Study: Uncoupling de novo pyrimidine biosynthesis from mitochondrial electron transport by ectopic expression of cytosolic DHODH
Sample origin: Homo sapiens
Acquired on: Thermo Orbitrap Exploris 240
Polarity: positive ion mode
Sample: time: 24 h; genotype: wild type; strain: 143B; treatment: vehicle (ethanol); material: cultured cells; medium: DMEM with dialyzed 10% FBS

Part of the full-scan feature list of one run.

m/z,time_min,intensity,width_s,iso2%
353.921,8.71,1.0e5,33,-
418.865,8.71,1.0e5,30,-
618.450,8.72,2.8e5,39,-
573.821,8.72,1.1e5,24,-
833.138,8.72,7.4e4,12,-
827.926,8.72,7.4e4,15,-
221.077,8.74,1.2e5,11,-
658.742,8.74,1.1e5,25,-
833.281,8.74,9.3e4,9,-
618.074,8.75,1.1e6,39,-
618.199,8.75,7.8e5,38,-
433.887,8.75,6.0e5,33,-
766.778,8.75,2.1e5,17,-
823.596,8.75,1.5e5,15,-
618.575,8.75,1.5e5,37,-
653.787,8.75,1.4e5,24,-
145.986,8.75,1.1e5,27,-
636.760,8.75,7.9e4,20,-
617.698,8.77,4.2e5,38,-
766.701,8.77,2.6e5,10,-
705.797,8.77,2.3e5,39,-
712.008,8.77,2.2e5,11,-
706.656,8.77,1.7e5,38,-
767.163,8.77,9.1e4,6,-
830.257,8.77,8.1e4,22,-
476.828,8.77,7.9e4,26,-
617.949,8.79,1.1e6,39,-
617.824,8.79,7.5e5,40,-
830.592,8.79,2.7e5,11,-
766.855,8.79,2.5e5,11,-
766.547,8.79,2.1e5,14,-
712.152,8.79,1.9e5,17,-
720.224,8.79,9.7e4,16,-
774.237,8.79,9.3e4,13,-
706.227,8.80,6.7e5,41,-
766.623,8.80,2.3e5,16,-
190.957,8.80,1.3e5,24,-
549.400,8.80,8.0e4,23,-
706.083,8.82,7.0e5,40,-
705.940,8.82,4.8e5,38,-
335.074,8.82,3.2e5,13,-
830.508,8.82,2.6e5,13,-
766.469,8.82,1.6e5,4,-
522.203,8.82,1.6e5,23,-
766.932,8.82,1.6e5,10,-
492.009,8.82,1.4e5,10,-
830.926,8.82,1.0e5,10,-
712.080,8.83,1.9e5,18,-
720.080,8.83,1.6e5,12,-
830.342,8.83,1.4e5,18,-
712.294,8.83,1.2e5,16,-
630.196,8.83,8.6e4,19,-
711.865,8.85,1.4e5,14,-
838.757,8.85,8.0e4,11,-
838.840,8.85,7.7e4,5,-
830.425,8.86,2.3e5,13,-
338.077,8.86,1.6e5,9,-
712.223,8.86,1.4e5,14,-
767.009,8.86,1.2e5,19,-
703.873,8.86,1.1e5,12,-
335.932,8.86,7.7e4,31,-
415.885,8.86,7.6e4,17,-
352.935,8.86,7.3e4,25,-
711.937,8.88,1.9e5,11,-
316.904,8.88,1.9e5,31,-
720.366,8.88,7.3e4,20,-
490.892,8.89,3.2e5,13,-
830.842,8.89,1.7e5,14,-
427.095,8.89,1.4e5,21,-
357.934,8.89,1.3e5,17,-
332.885,8.89,1.2e5,19,-
448.835,8.89,1.2e5,28,-
140.011,8.89,1.1e5,17,-
686.846,8.89,9.4e4,10,-
528.839,8.89,9.4e4,24,-
333.931,8.89,8.4e4,28,-
116.011,8.91,8.7e5,12,-
392.915,8.91,6.5e5,12,-
294.938,8.91,5.4e5,13,-
409.942,8.91,3.9e5,11,-
311.965,8.91,3.6e5,11,-
507.919,8.91,3.5e5,11,-
588.869,8.91,2.5e5,11,-
213.988,8.91,2.5e5,12,-
605.896,8.91,2.0e5,12,-
188.958,8.91,1.3e5,24,-
391.884,8.91,9.3e4,24,-
294.905,8.91,7.3e4,29,-
414.885,8.93,4.2e5,18,-
430.862,8.93,3.1e5,33,-
193.998,8.93,2.9e5,19,-
476.944,8.93,2.0e5,15,-
274.948,8.93,8.2e4,21,-
376.972,8.94,6.0e5,16,46
474.949,8.94,4.7e5,15,-
293.907,8.94,1.5e5,24,-
373.912,8.94,9.8e4,23,-
275.935,8.94,8.0e4,23,-
413.897,8.96,9.1e4,26,-
205.082,8.97,2.0e5,9,-
258.663,8.97,1.5e5,16,-
276.156,8.97,9.2e4,10,-
139.988,9.01,1.3e5,22,-
833.281,9.01,7.2e4,7,-
714.313,9.01,7.2e4,18,-
278.995,9.02,3.7e5,18,-
109.029,9.02,3.5e5,8,-
849.783,9.02,1.3e5,14,-
320.021,9.04,1.2e5,18,-
207.005,9.04,1.1e5,10,-
280.990,9.05,1.6e5,19,-
120.966,9.05,8.0e4,24,-
706.370,9.07,4.4e5,44,-
897.070,9.07,9.9e4,11,-
776.956,9.10,2.8e5,20,-
414.897,9.10,8.1e4,13,-
243.027,9.11,1.1e6,10,-
191.066,9.11,5.6e5,9,-
261.037,9.13,6.4e5,9,-
219.005,9.13,3.8e5,9,-
198.953,9.13,3.1e5,19,-
237.016,9.13,2.7e5,9,-
460.825,9.13,1.3e5,12,-
142.948,9.13,1.0e5,11,-
358.876,9.13,9.7e4,16,-
461.919,9.13,8.5e4,10,-
240.925,9.13,7.6e4,10,-
283.019,9.15,5.6e5,11,-
273.037,9.15,3.9e5,10,-
777.496,9.15,2.0e5,8,-
313.030,9.15,1.8e5,8,-
209.059,9.15,9.7e4,13,-
218.943,9.15,8.5e4,17,-
777.729,9.16,1.2e5,21,-
647.937,9.16,7.5e4,26,-
665.040,9.18,2.3e5,10,-
422.036,9.19,8.8e5,15,-
589.045,9.19,4.1e5,9,-
841.451,9.19,1.7e5,18,-
823.763,9.19,1.6e5,16,-
502.987,9.19,1.5e5,10,-
64.899,9.19,9.4e4,9,-
426.992,9.19,9.0e4,22,-
212.088,9.19,8.7e4,17,-
777.110,9.21,4.8e5,18,-
777.341,9.21,3.5e5,16,-
842.370,9.21,2.2e5,8,-
567.970,9.21,9.9e4,26,-
191.111,9.21,8.7e4,83,-
250.038,9.22,9.6e5,15,-
777.264,9.22,3.7e5,16,-
706.513,9.22,3.1e5,39,-
710.365,9.22,3.0e5,10,-
828.424,9.22,2.0e5,10,-
567.063,9.22,1.9e5,11,-
766.778,9.22,1.7e5,11,-
100.039,9.22,1.6e5,311,-
213.094,9.22,1.2e5,8,-
897.146,9.22,9.6e4,26,-
313.176,9.22,9.0e4,301,-
755.140,9.22,8.9e4,7,-
709.792,9.24,3.8e5,15,-
291.130,9.24,3.4e5,9,-
621.445,9.24,2.6e5,15,-
683.968,9.24,2.4e5,18,-
828.257,9.24,2.2e5,12,-
767.009,9.24,1.6e5,7,-
212.089,9.24,1.3e5,17,-
828.591,9.24,1.2e5,8,-
823.429,9.24,1.2e5,16,-
621.695,9.24,1.2e5,10,-
97.028,9.24,8.2e4,10,-
605.980,9.26,5.0e5,13,-
570.999,9.26,4.7e5,11,-
725.926,9.26,3.5e5,16,18
779.884,9.26,2.4e5,7,-
348.071,9.26,1.7e5,11,-
621.068,9.26,1.2e5,9,-
833.280,9.26,1.2e5,9,-
703.957,9.26,1.2e5,12,-
127.001,9.26,9.4e4,11,-
754.866,9.26,9.1e4,6,-
580.950,9.26,8.9e4,13,-
661.901,9.26,8.7e4,22,-
605.948,9.26,8.6e4,11,-
545.961,9.26,8.4e4,20,-
749.955,9.26,8.2e4,12,-
546.999,9.26,7.7e4,8,-
823.904,9.26,7.3e4,10,-
136.062,9.27,1.0e6,14,-
186.016,9.27,3.0e5,11,-
563.923,9.27,2.9e5,12,40
621.319,9.27,2.2e5,9,-
857.471,9.27,1.7e5,6,-
306.181,9.27,1.6e5,297,-
710.508,9.27,1.3e5,13,-
196.080,9.27,1.2e5,13,-
827.757,9.27,1.2e5,9,-
693.013,9.27,1.0e5,8,-
755.231,9.27,9.3e4,7,-
